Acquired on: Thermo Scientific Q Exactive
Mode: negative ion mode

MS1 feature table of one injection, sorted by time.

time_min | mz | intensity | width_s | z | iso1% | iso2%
12.89 | 328.001 | 3.6e4 | 13 | - | - | -
12.91 | 246.042 | 9.1e4 | 14 | - | - | -
12.91 | 186.021 | 3.4e4 | 14 | - | - | -
12.91 | 350.122 | 3.4e4 | 12 | - | - | -
12.93 | 118.010 | 3.5e5 | 6 | - | - | -
12.93 | 272.108 | 1.4e5 | 13 | - | - | -
12.93 | 88.040 | 1.2e5 | 59 | - | - | -
12.93 | 245.997 | 1.2e5 | 14 | - | - | -
12.93 | 305.079 | 1.0e5 | 13 | - | - | -
12.93 | 174.008 | 8.8e4 | 14 | - | - | -
12.93 | 249.016 | 4.2e4 | 13 | - | - | -
12.93 | 304.039 | 3.9e4 | 12 | - | - | -
12.96 | 118.092 | 3.9e5 | 10 | 1 | 6 | -
12.96 | 176.009 | 9.8e4 | 9 | - | - | -
12.96 | 168.028 | 9.7e4 | 11 | - | - | -
12.96 | 303.131 | 5.1e4 | 12 | - | - | -
12.98 | 128.035 | 3.1e5 | 57 | - | - | -
12.98 | 123.902 | 2.6e5 | 40 | - | - | -
12.98 | 102.056 | 1.9e5 | 10 | - | - | -
12.98 | 282.057 | 7.4e4 | 13 | - | - | -
12.98 | 287.086 | 5.5e4 | 7 | - | - | -
12.98 | 309.068 | 4.9e4 | 9 | - | - | -
13.00 | 89.926 | 6.7e4 | 16 | - | - | -
13.00 | 174.955 | 3.5e4 | 66 | - | - | -
13.00 | 295.024 | 3.4e4 | 14 | - | - | -
13.03 | 292.016 | 3.1e5 | 10 | - | - | -
13.03 | 158.043 | 2.8e5 | 14 | - | - | -
13.03 | 222.036 | 2.1e5 | 13 | - | - | -
13.03 | 281.073 | 2.0e5 | 11 | - | - | -
13.03 | 202.033 | 1.7e5 | 14 | - | - | -
13.03 | 294.013 | 1.7e5 | 20 | - | - | -
13.03 | 233.992 | 1.4e5 | 20 | - | - | -
13.03 | 462.114 | 1.2e5 | 6 | - | - | -
13.03 | 197.568 | 1.0e5 | 7 | - | - | -
13.03 | 303.055 | 1.0e5 | 11 | - | - | -
13.03 | 293.029 | 9.1e4 | 14 | - | - | -
13.03 | 180.051 | 8.8e4 | 11 | - | - | -
13.03 | 140.033 | 5.6e4 | 11 | - | - | -
13.03 | 334.063 | 5.6e4 | 10 | - | - | -
13.03 | 276.040 | 5.0e4 | 13 | - | - | -
13.03 | 262.029 | 5.0e4 | 13 | - | - | -
13.03 | 341.094 | 4.9e4 | 10 | - | - | -
13.03 | 275.056 | 3.9e4 | 11 | - | - | -
13.05 | 234.976 | 2.0e5 | 123 | - | - | -
13.05 | 218.006 | 9.5e4 | 60 | 1 | 20 | -
13.05 | 125.899 | 8.5e4 | 23 | - | - | -
13.05 | 242.098 | 8.4e4 | 23 | - | - | -
13.05 | 353.050 | 7.8e4 | 16 | - | - | -
13.05 | 236.971 | 7.6e4 | 113 | - | - | -
13.05 | 216.019 | 6.9e4 | 26 | - | - | -
13.05 | 296.008 | 6.0e4 | 21 | - | - | -
13.05 | 99.047 | 5.2e4 | 86 | - | - | -
13.05 | 127.897 | 5.1e4 | 16 | - | - | -
13.05 | 235.987 | 4.6e4 | 20 | - | - | -
13.08 | 192.911 | 2.4e5 | 10 | - | - | -
13.08 | 147.030 | 1.4e5 | 9 | - | - | -
13.08 | 259.982 | 1.2e5 | 4 | - | - | -
13.08 | 273.883 | 9.4e4 | 7 | - | - | -
13.08 | 191.056 | 4.1e4 | 84 | - | - | -
13.08 | 157.070 | 3.7e4 | 69 | - | - | -
13.08 | 121.072 | 3.4e4 | 61 | - | - | -
13.08 | 112.040 | 3.4e4 | 188 | - | - | -
13.10 | 103.040 | 2.3e5 | 283 | - | - | -
13.10 | 138.971 | 1.2e5 | 6 | - | - | -
13.10 | 130.051 | 4.1e4 | 90 | - | - | -
13.10 | 94.972 | 3.5e4 | 62 | - | - | -
13.12 | 79.957 | 3.4e5 | 8 | - | - | -
13.12 | 245.097 | 2.0e5 | 39 | - | - | -
13.12 | 218.905 | 1.9e5 | 10 | - | - | -
13.12 | 125.900 | 1.3e5 | 40 | - | - | -
13.12 | 98.987 | 1.2e5 | 4 | - | - | -
13.12 | 180.883 | 1.0e5 | 6 | - | - | -
13.12 | 132.900 | 8.4e4 | 14 | - | - | -
13.12 | 95.952 | 8.1e4 | 11 | - | - | -
13.12 | 434.826 | 6.3e4 | 6 | - | - | -
13.12 | 648.900 | 6.2e4 | 7 | - | - | -
13.12 | 271.938 | 5.9e4 | 8 | - | - | -
13.12 | 173.082 | 5.9e4 | 90 | - | - | -
13.12 | 152.917 | 5.2e4 | 7 | - | - | -
13.12 | 100.960 | 4.4e4 | 6 | - | - | -
13.12 | 120.938 | 4.3e4 | 10 | - | - | -
13.12 | 220.996 | 3.3e4 | 44 | - | - | -
13.15 | 260.839 | 3.9e5 | 6 | - | - | -
13.15 | 261.835 | 2.8e5 | 6 | - | - | -
13.15 | 314.877 | 2.6e5 | 8 | - | - | -
13.15 | 176.917 | 2.1e5 | 6 | - | - | -
13.15 | 257.845 | 1.6e5 | 6 | - | - | -
13.15 | 98.924 | 1.3e5 | 6 | - | - | -
13.15 | 254.894 | 1.1e5 | 6 | - | - | -
13.15 | 292.895 | 9.1e4 | 6 | - | - | -
13.15 | 330.842 | 8.8e4 | 7 | - | - | -
13.15 | 236.884 | 8.3e4 | 6 | - | - | -
13.15 | 254.949 | 8.3e4 | 8 | - | - | -
13.15 | 470.897 | 7.4e4 | 6 | - | - | -
13.15 | 276.842 | 6.9e4 | 6 | - | - | -
13.15 | 198.919 | 6.4e4 | 6 | - | - | -
13.15 | 149.061 | 3.6e4 | 38 | - | - | -
13.17 | 456.808 | 1.9e5 | 10 | - | - | -
13.17 | 197.885 | 1.7e5 | 7 | - | - | -
13.17 | 492.879 | 1.6e5 | 8 | - | - | -
13.17 | 175.937 | 1.1e5 | 7 | - | - | -
13.17 | 156.927 | 1.0e5 | 7 | - | - | -
13.17 | 612.829 | 7.8e4 | 7 | - | - | -
13.17 | 198.881 | 7.0e4 | 7 | - | - | -
13.17 | 232.883 | 6.5e4 | 10 | - | - | -
13.17 | 338.855 | 6.4e4 | 10 | - | - | -
13.17 | 576.757 | 5.8e4 | 7 | - | - | -
13.17 | 122.022 | 4.9e4 | 27 | - | - | -
13.17 | 185.082 | 4.9e4 | 287 | - | - | -
13.17 | 112.999 | 4.1e4 | 82 | - | - | -
13.17 | 319.828 | 3.9e4 | 7 | - | - | -
13.17 | 198.884 | 3.8e4 | 6 | - | - | -
13.19 | 270.925 | 3.0e5 | 6 | - | - | -
13.19 | 135.895 | 1.9e5 | 14 | - | - | -
13.19 | 358.841 | 1.8e5 | 7 | - | - | -
13.19 | 294.831 | 1.5e5 | 7 | - | - | -
13.19 | 283.044 | 1.5e5 | 6 | - | - | -
13.19 | 320.828 | 1.2e5 | 7 | - | - | -
13.19 | 143.916 | 9.1e4 | 17 | - | - | -
13.19 | 158.939 | 8.5e4 | 30 | - | - | -
13.19 | 318.827 | 8.3e4 | 7 | - | - | -
13.19 | 317.828 | 7.7e4 | 6 | - | - | -
13.19 | 478.790 | 6.9e4 | 8 | - | - | -
13.19 | 314.829 | 6.6e4 | 6 | - | - | -
13.19 | 137.892 | 6.2e4 | 16 | - | - | -
13.19 | 322.830 | 5.5e4 | 4 | - | - | -
13.19 | 226.830 | 5.1e4 | 8 | - | - | -
13.19 | 218.914 | 4.4e4 | 7 | - | - | -
13.19 | 316.827 | 3.6e4 | 7 | - | - | -
13.19 | 225.007 | 3.4e4 | 8 | - | - | -
13.22 | 101.024 | 3.3e5 | 366 | - | - | -
13.22 | 216.854 | 2.8e5 | 7 | - | - | -
13.22 | 196.903 | 2.5e5 | 11 | - | - | -
13.22 | 285.002 | 2.5e5 | 7 | - | - | -
13.22 | 273.883 | 2.1e5 | 6 | - | - | -
13.22 | 238.891 | 2.0e5 | 11 | - | - | -
13.22 | 196.904 | 1.9e5 | 6 | - | - | -
13.22 | 314.930 | 1.5e5 | 9 | - | - | -
13.22 | 357.950 | 1.3e5 | 7 | - | - | -
13.22 | 218.942 | 1.3e5 | 6 | - | - | -
13.22 | 237.953 | 9.9e4 | 14 | - | - | -
13.22 | 141.071 | 8.6e4 | 14 | - | - | -
13.22 | 117.056 | 8.4e4 | 326 | - | - | -
13.22 | 176.895 | 7.9e4 | 7 | - | - | -
13.22 | 177.903 | 7.8e4 | 10 | - | - | -
13.22 | 274.880 | 6.0e4 | 6 | - | - | -
13.22 | 270.889 | 5.8e4 | 6 | - | - | -
13.22 | 380.823 | 5.0e4 | 6 | - | - | -
13.22 | 181.938 | 4.8e4 | 7 | - | - | -
13.22 | 173.009 | 4.4e4 | 9 | - | - | -
13.22 | 379.932 | 4.3e4 | 7 | - | - | -
13.22 | 316.890 | 4.3e4 | 7 | - | - | -
13.22 | 137.987 | 4.1e4 | 6 | - | - | -
13.22 | 97.029 | 3.7e4 | 63 | - | - | -
13.22 | 116.934 | 3.6e4 | 36 | - | - | -
13.24 | 200.945 | 2.6e5 | 13 | - | - | -
13.24 | 133.014 | 1.8e5 | 49 | - | - | -
13.24 | 155.976 | 1.7e5 | 6 | - | - | -
13.24 | 165.019 | 1.6e5 | 56 | - | - | -
13.24 | 260.873 | 1.6e5 | 7 | - | - | -
13.24 | 161.914 | 1.5e5 | 7 | - | - | -
13.24 | 100.934 | 1.5e5 | 6 | - | - | -
13.24 | 116.921 | 1.3e5 | 7 | - | - | -
13.24 | 132.923 | 1.2e5 | 13 | - | - | -
13.24 | 166.014 | 9.2e4 | 33 | - | - | -
13.24 | 100.926 | 8.4e4 | 10 | - | - | -
13.24 | 130.040 | 7.4e4 | 37 | - | - | -
13.24 | 117.919 | 4.9e4 | 6 | - | - | -
13.24 | 341.985 | 4.8e4 | 9 | - | - | -
13.24 | 175.061 | 4.7e4 | 27 | - | - | -
13.24 | 265.011 | 4.6e4 | 9 | - | - | -
13.24 | 205.072 | 4.5e4 | 17 | - | - | -
13.24 | 189.040 | 4.2e4 | 7 | - | - | -
13.24 | 379.041 | 3.7e4 | 7 | - | - | -
13.24 | 97.931 | 3.4e4 | 17 | - | - | -
13.26 | 118.091 | 1.6e5 | 9 | - | - | -
13.26 | 259.982 | 1.2e5 | 10 | - | - | -
13.26 | 122.025 | 5.8e4 | 113 | - | - | -
13.26 | 401.023 | 5.2e4 | 9 | - | - | -
13.26 | 214.039 | 4.8e4 | 9 | - | - | -
13.26 | 115.004 | 4.5e4 | 31 | - | - | -
13.26 | 282.948 | 3.8e4 | 13 | - | - | -
13.29 | 259.091 | 2.8e5 | 9 | - | - | -
13.29 | 304.135 | 2.3e5 | 13 | - | - | -
13.29 | 141.070 | 1.1e5 | 34 | - | - | -
13.29 | 222.036 | 9.8e4 | 14 | - | - | -
13.29 | 127.051 | 9.5e4 | 11 | - | - | -
13.29 | 156.028 | 8.6e4 | 10 | - | - | -
13.29 | 249.987 | 7.1e4 | 10 | - | - | -
13.29 | 221.053 | 5.9e4 | 16 | - | - | -
13.29 | 195.089 | 5.1e4 | 7 | - | - | -
13.29 | 245.997 | 5.1e4 | 10 | - | - | -
13.29 | 95.010 | 4.8e4 | 37 | - | - | -
13.29 | 167.044 | 4.7e4 | 10 | - | - | -
13.29 | 180.051 | 3.8e4 | 7 | - | - | -
13.29 | 286.102 | 3.5e4 | 7 | - | - | -
13.31 | 292.016 | 1.6e5 | 14 | - | - | -
13.31 | 203.029 | 1.4e5 | 17 | - | - | -
13.31 | 116.035 | 7.8e4 | 30 | - | - | -
13.31 | 129.019 | 5.7e4 | 47 | - | - | -
